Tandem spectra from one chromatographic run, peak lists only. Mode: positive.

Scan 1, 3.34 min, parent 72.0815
Intense [over 30%]: 55.0550 72.0813. Moderate [10 to 30%]: 57.0580. Faint [up to 10%]: 55.0186.

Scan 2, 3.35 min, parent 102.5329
Intense [over 30%]: 56.9655 79.0184. Moderate [10 to 30%]: 88.0235. Faint [up to 10%]: 70.0131.

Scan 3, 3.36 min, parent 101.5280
Intense [over 30%]: 56.9655 79.0183. Moderate [10 to 30%]: 70.0131 88.0235.

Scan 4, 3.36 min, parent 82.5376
Intense [over 30%]: 55.0550 56.9655 71.0298. Moderate [10 to 30%]: 58.9614 80.0347.

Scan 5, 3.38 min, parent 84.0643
Intense [over 30%]: 56.0502. Moderate [10 to 30%]: 57.0706.

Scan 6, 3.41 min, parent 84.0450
Intense [over 30%]: 84.0449. Moderate [10 to 30%]: 56.0502. Faint [up to 10%]: 57.0705 60.9582.

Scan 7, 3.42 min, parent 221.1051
Intense [over 30%]: 90.9770 174.9848 198.0007. Moderate [10 to 30%]: 156.9742. Faint [up to 10%]: 179.9898.

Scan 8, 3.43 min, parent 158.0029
Intense [over 30%]: 97.0080 106.9922 125.0026. Moderate [10 to 30%]: 78.9976. Faint [up to 10%]: 56.9655 120.0236 130.0078 148.0184.

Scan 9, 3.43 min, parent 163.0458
Intense [over 30%]: 116.9663 139.9821 140.0297 163.0456. Moderate [10 to 30%]: 80.9455 84.9601. Faint [up to 10%]: 98.9557 105.0335 122.0191 138.0340.

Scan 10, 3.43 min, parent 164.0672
Intense [over 30%]: 100.0246 141.0247. Moderate [10 to 30%]: 82.0141 118.0350 123.0404 140.9822. Faint [up to 10%]: 72.0812 117.9663 139.9820 140.0297.

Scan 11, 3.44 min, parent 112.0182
Intense [over 30%]: 56.9655 77.0134 86.0184 89.0023 98.0076. Moderate [10 to 30%]: 61.0403 68.0081. Faint [up to 10%]: 70.9423 79.9969 84.0811.

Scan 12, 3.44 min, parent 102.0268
Intense [over 30%]: 56.9655 79.0184. Moderate [10 to 30%]: 70.0131 88.0235.

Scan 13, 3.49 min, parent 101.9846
Intense [over 30%]: 56.9655 79.0184. Moderate [10 to 30%]: 70.0132 88.0235.

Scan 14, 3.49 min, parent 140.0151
Intense [over 30%]: 56.9655 74.0969. Moderate [10 to 30%]: 116.9656. Faint [up to 10%]: 80.9455 114.0893 116.9726.

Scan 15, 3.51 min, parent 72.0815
Intense [over 30%]: 55.0550 72.0813. Moderate [10 to 30%]: 57.0580.

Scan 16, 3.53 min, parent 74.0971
Intense [over 30%]: 56.0502 74.0970. Moderate [10 to 30%]: 57.0342. Faint [up to 10%]: 57.0706.

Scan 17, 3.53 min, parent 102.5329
Intense [over 30%]: 56.9655 79.0184. Moderate [10 to 30%]: 70.0131 88.0235.

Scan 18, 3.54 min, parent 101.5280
Intense [over 30%]: 56.9655 79.0183. Moderate [10 to 30%]: 70.0131 88.0235.

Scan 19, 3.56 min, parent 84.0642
Intense [over 30%]: 56.0502.

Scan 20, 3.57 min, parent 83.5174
Intense [over 30%]: 56.0502. Moderate [10 to 30%]: 54.1206 60.9583 66.7375 68.2660.

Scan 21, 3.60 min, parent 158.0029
Intense [over 30%]: 97.0079 106.9921 125.0025. Moderate [10 to 30%]: 78.9975. Faint [up to 10%]: 120.0235 130.0078 148.0182.

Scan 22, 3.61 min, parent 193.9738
Intense [over 30%]: 135.0440. Moderate [10 to 30%]: 58.0658 107.0493.

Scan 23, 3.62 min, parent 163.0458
Intense [over 30%]: 116.9663 139.9820 140.0297 163.0457. Moderate [10 to 30%]: 80.9455. Faint [up to 10%]: 84.9601 98.9559 122.0191 138.0341.

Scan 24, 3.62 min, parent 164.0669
Intense [over 30%]: 100.0247 141.0246. Moderate [10 to 30%]: 82.0143 118.0349 123.0407. Faint [up to 10%]: 117.9666 140.0296 140.9825.

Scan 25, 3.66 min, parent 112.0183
Intense [over 30%]: 56.9655 77.0133 86.0185 89.0023 98.0077. Moderate [10 to 30%]: 61.0404 68.0081. Faint [up to 10%]: 70.0656 70.9422 73.8779 97.0095.

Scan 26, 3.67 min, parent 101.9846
Intense [over 30%]: 56.9655 79.0184. Moderate [10 to 30%]: 70.0131 88.0235.

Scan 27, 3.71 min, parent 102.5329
Intense [over 30%]: 56.9655 79.0184. Moderate [10 to 30%]: 70.0131 88.0235.

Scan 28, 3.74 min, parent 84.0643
Intense [over 30%]: 56.0502.

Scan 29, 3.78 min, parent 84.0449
Intense [over 30%]: 84.0448. Moderate [10 to 30%]: 56.0502.

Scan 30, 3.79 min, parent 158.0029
Intense [over 30%]: 97.0080 106.9922 125.0026. Moderate [10 to 30%]: 78.9976 148.0185. Faint [up to 10%]: 56.9655 120.0240 130.0079.

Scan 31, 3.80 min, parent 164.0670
Intense [over 30%]: 100.0247 141.0247. Moderate [10 to 30%]: 82.0144 118.0350 123.0403 140.0296 140.9821.

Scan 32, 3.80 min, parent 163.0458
Intense [over 30%]: 116.9664 139.9821 140.0298 163.0458. Moderate [10 to 30%]: 80.9455. Faint [up to 10%]: 84.9602 98.9560 122.0192 138.0343.

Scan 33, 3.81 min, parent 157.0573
Intense [over 30%]: 56.9655. Moderate [10 to 30%]: 74.9382 97.9917 115.9643. Faint [up to 10%]: 53.9398 74.9316 92.9484 116.0020 133.9748.

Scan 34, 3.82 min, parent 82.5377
Intense [over 30%]: 56.9655 71.0298. Moderate [10 to 30%]: 55.0550.

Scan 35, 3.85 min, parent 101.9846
Intense [over 30%]: 56.9655 79.0184. Moderate [10 to 30%]: 70.0131 88.0235.

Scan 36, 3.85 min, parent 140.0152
Intense [over 30%]: 74.0970. Moderate [10 to 30%]: 56.9655 114.0891 116.9648. Faint [up to 10%]: 80.9455 116.9724.

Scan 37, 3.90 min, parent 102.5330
Intense [over 30%]: 56.9655 79.0184. Moderate [10 to 30%]: 70.0131 88.0236.

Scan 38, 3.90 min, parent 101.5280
Intense [over 30%]: 56.9655 79.0183. Moderate [10 to 30%]: 70.0131 88.0235.

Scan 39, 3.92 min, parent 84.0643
Intense [over 30%]: 56.0502. Faint [up to 10%]: 67.0548.

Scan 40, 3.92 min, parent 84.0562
Intense [over 30%]: 56.0502 84.0560.

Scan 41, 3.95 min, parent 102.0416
Intense [over 30%]: 56.9655 79.0184. Moderate [10 to 30%]: 70.0131 88.0235.

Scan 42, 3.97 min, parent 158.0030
Intense [over 30%]: 97.0079 106.9921 125.0025. Moderate [10 to 30%]: 78.9975 130.0079. Faint [up to 10%]: 56.9655 120.0239 148.0184.

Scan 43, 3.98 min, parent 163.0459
Intense [over 30%]: 139.9821 140.0297 163.0457. Moderate [10 to 30%]: 80.9456 116.9663. Faint [up to 10%]: 84.9602 98.9559 122.0192 138.0341.

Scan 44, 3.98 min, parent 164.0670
Intense [over 30%]: 100.0247 141.0246. Moderate [10 to 30%]: 82.0142 118.0350 123.0401. Faint [up to 10%]: 140.0296 140.9820.

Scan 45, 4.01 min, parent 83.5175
Intense [over 30%]: 56.0502. Moderate [10 to 30%]: 54.4103 61.5334 66.3848.

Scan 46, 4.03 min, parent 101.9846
Intense [over 30%]: 56.9655 79.0184. Moderate [10 to 30%]: 70.0131 88.0235.

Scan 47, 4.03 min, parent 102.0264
Intense [over 30%]: 56.9655 79.0184. Moderate [10 to 30%]: 70.0131 88.0235.

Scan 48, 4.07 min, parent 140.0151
Intense [over 30%]: 74.0969. Moderate [10 to 30%]: 56.9655. Faint [up to 10%]: 80.9455 114.0889 116.9661 116.9722.

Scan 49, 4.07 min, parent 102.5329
Intense [over 30%]: 56.9655 79.0184. Moderate [10 to 30%]: 88.0235. Faint [up to 10%]: 70.0131.

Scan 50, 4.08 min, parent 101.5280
Intense [over 30%]: 56.9655 79.0183. Moderate [10 to 30%]: 70.0131 88.0235.

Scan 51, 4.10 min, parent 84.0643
Intense [over 30%]: 56.0502.

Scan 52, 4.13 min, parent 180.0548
Intense [over 30%]: 56.9655 97.9916. Moderate [10 to 30%]: 116.0020 174.9848. Faint [up to 10%]: 54.0346.

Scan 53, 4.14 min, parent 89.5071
Intense [over 30%]: 61.0289 72.0813. Moderate [10 to 30%]: 72.0450. Faint [up to 10%]: 70.0657.

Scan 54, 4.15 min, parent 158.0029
Intense [over 30%]: 97.0079 106.9922 125.0025. Moderate [10 to 30%]: 78.9975 130.0080. Faint [up to 10%]: 56.9655 120.0238 148.0185.

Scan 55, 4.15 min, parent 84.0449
Intense [over 30%]: 84.0449. Moderate [10 to 30%]: 56.0502.

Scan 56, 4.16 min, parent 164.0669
Intense [over 30%]: 100.0247 141.0247. Moderate [10 to 30%]: 82.0140 118.0351 123.0405. Faint [up to 10%]: 140.9823.

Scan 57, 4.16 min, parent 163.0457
Intense [over 30%]: 139.9820 140.0297 163.0458. Moderate [10 to 30%]: 80.9455 116.9662. Faint [up to 10%]: 84.9601 117.0699 122.0190 138.0342 145.0644.

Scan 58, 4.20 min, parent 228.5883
Intense [over 30%]: 56.9655 135.0804 180.0618 208.0748. Moderate [10 to 30%]: 107.0494 165.0567 171.0563 199.0696 217.0804. Faint [up to 10%]: 112.9913 131.0016 152.0486 174.0616 193.0691.

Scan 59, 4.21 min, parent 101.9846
Intense [over 30%]: 56.9655 79.0184. Moderate [10 to 30%]: 70.0131 88.0235.

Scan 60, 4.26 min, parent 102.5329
Intense [over 30%]: 56.9655 79.0184. Moderate [10 to 30%]: 88.0236. Faint [up to 10%]: 70.0132.

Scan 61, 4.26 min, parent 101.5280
Intense [over 30%]: 56.9655 79.0184. Moderate [10 to 30%]: 70.0131 88.0236.

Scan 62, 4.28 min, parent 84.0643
Intense [over 30%]: 56.0502.

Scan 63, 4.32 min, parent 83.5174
Intense [over 30%]: 56.0502. Moderate [10 to 30%]: 66.5708 72.3774 72.4727 77.0545.

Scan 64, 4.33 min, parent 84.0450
Intense [over 30%]: 84.0449. Moderate [10 to 30%]: 56.0502.

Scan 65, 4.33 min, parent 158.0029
Intense [over 30%]: 97.0080 106.9922 125.0026. Moderate [10 to 30%]: 78.9976 130.0080 148.0184. Faint [up to 10%]: 56.9655 120.0237.

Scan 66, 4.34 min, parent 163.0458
Intense [over 30%]: 139.9820 140.0297 163.0457. Moderate [10 to 30%]: 80.9455 105.0337 116.9663. Faint [up to 10%]: 84.9602 122.0193 138.0342.

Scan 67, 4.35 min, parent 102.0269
Intense [over 30%]: 56.9655 79.0184. Moderate [10 to 30%]: 70.0131 88.0236.

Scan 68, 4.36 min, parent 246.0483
Intense [over 30%]: 215.0425 246.0481. Moderate [10 to 30%]: 200.0556. Faint [up to 10%]: 216.0502.

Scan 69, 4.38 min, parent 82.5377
Intense [over 30%]: 56.9655 71.0296.

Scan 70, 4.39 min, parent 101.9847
Intense [over 30%]: 56.9655 79.0184. Moderate [10 to 30%]: 70.0131 88.0236.

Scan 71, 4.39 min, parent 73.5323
Intense [over 30%]: 56.0502 57.0341 70.6933. Moderate [10 to 30%]: 68.1915 70.6899. Faint [up to 10%]: 53.2388 60.5073 65.8132.

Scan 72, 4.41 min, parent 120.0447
Intense [over 30%]: 102.0917. Moderate [10 to 30%]: 120.0445. Faint [up to 10%]: 58.0658 75.0449 97.0077.

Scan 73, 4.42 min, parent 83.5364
Intense [over 30%]: 56.0503. Moderate [10 to 30%]: 71.0490 75.8808 78.8784 78.9435.

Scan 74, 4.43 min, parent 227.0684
Intense [over 30%]: 90.9771 194.9443. Moderate [10 to 30%]: 84.9603 209.1533. Faint [up to 10%]: 56.9655 57.0706 93.0703 158.9637 161.8315 163.0026.

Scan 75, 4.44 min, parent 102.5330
Intense [over 30%]: 56.9655 79.0184. Moderate [10 to 30%]: 70.0131 88.0236.

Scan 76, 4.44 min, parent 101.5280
Intense [over 30%]: 56.9655 79.0184. Moderate [10 to 30%]: 70.0131 88.0236.

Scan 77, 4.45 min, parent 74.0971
Intense [over 30%]: 56.0502 74.0970. Moderate [10 to 30%]: 57.0342. Faint [up to 10%]: 57.0707 71.8371.

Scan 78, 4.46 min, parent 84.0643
Intense [over 30%]: 56.0502.

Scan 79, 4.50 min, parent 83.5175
Intense [over 30%]: 55.4676 56.0501 58.6275 72.3465.

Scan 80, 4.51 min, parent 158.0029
Intense [over 30%]: 97.0079 106.9922 125.0025. Moderate [10 to 30%]: 78.9975 130.0080 148.0182. Faint [up to 10%]: 56.9654 112.0759 120.0237.

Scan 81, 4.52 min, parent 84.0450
Intense [over 30%]: 84.0449. Moderate [10 to 30%]: 56.0502.

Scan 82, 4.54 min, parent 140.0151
Intense [over 30%]: 74.0969. Moderate [10 to 30%]: 56.9655 114.0893. Faint [up to 10%]: 116.9653 116.9721.

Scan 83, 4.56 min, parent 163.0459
Intense [over 30%]: 140.0298 163.0458. Moderate [10 to 30%]: 105.0337 116.9663 139.9821. Faint [up to 10%]: 80.9455 84.9602 122.0193 138.0343.

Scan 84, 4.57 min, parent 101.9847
Intense [over 30%]: 56.9655 79.0184. Moderate [10 to 30%]: 70.0131 88.0236.

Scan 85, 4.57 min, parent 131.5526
Intense [over 30%]: 86.0969 99.0036 122.0193. Moderate [10 to 30%]: 97.0079. Faint [up to 10%]: 78.9975 80.9931.

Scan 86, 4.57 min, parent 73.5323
Intense [over 30%]: 56.0503 57.0342. Moderate [10 to 30%]: 56.5344. Faint [up to 10%]: 54.9746.

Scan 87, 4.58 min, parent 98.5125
Intense [over 30%]: 56.9655.

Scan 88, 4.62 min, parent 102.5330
Intense [over 30%]: 56.9655 79.0184. Moderate [10 to 30%]: 70.0131 88.0236.

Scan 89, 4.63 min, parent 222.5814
Intense [over 30%]: 56.9655 103.0069 176.9805 188.0230 199.9965 202.0386. Moderate [10 to 30%]: 54.0346 84.9965 121.0173 163.0178 170.0122 184.0280 194.9909. Faint [up to 10%]: 125.9863.

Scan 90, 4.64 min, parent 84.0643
Intense [over 30%]: 56.0502.

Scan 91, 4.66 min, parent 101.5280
Intense [over 30%]: 56.9655 79.0184. Moderate [10 to 30%]: 70.0131 88.0235.

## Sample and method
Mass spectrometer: Q Exactive Plus
Extract: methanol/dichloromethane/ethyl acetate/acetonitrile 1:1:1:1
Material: backyard soil
State: MO
Method: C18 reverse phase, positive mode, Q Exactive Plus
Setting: city: Blue Springs
Title: Universtiy of Oklahoma USA soils 2019
